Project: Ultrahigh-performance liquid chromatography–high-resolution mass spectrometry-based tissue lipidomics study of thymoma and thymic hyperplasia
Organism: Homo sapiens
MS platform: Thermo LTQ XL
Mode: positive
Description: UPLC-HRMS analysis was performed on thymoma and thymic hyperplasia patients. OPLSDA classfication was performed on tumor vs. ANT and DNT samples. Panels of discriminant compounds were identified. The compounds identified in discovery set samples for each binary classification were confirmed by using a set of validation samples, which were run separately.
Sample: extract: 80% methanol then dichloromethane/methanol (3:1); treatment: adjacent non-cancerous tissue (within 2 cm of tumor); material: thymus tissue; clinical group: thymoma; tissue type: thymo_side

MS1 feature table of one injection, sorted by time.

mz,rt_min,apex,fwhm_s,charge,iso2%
946.769,15.08,6.5e3,46,-,-
213.005,15.08,6.2e3,36,-,-
754.655,15.08,5.2e3,46,-,-
861.736,15.08,5.0e3,44,-,-
1071.328,15.08,4.7e3,13,-,-
178.159,15.08,3.9e3,32,-,-
111.055,15.08,3.6e3,28,-,-
961.827,15.08,3.6e3,28,-,-
610.623,15.08,3.1e3,11,-,-
256.264,15.08,3.0e3,9,-,-
817.715,15.09,1.8e4,8,1,11
268.076,15.09,1.1e4,137,-,-
820.701,15.09,6.4e3,64,1,-
922.771,15.09,5.7e3,40,1,-
675.675,15.09,5.5e3,17,-,-
696.612,15.09,4.9e3,8,-,-
471.414,15.09,4.6e3,156,-,-
158.081,15.09,3.5e3,16,-,-
936.763,15.09,3.5e3,8,-,-
259.967,15.09,3.5e3,23,-,-
912.731,15.09,3.1e3,8,-,-
757.596,15.09,3.0e3,11,-,-
662.643,15.11,6.3e3,12,-,-
789.681,15.11,4.1e3,7,-,-
836.674,15.11,4.0e3,5,-,-
724.644,15.11,3.7e3,8,-,-
741.643,15.11,3.6e3,21,-,-
139.050,15.11,3.4e3,14,-,-
722.628,15.11,3.3e3,12,-,-
903.745,15.11,3.1e3,23,-,-
256.176,15.11,3.0e3,19,-,-
199.964,15.13,8.5e3,12,-,-
339.334,15.13,6.0e3,34,-,-
950.802,15.13,4.3e3,28,1,-
917.720,15.13,3.3e3,25,-,-
829.714,15.14,1.3e4,10,1,38
830.698,15.14,6.6e3,12,1,-
681.686,15.14,5.7e3,5,-,-
123.091,15.14,4.6e3,34,-,-
597.600,15.14,3.7e3,11,-,-
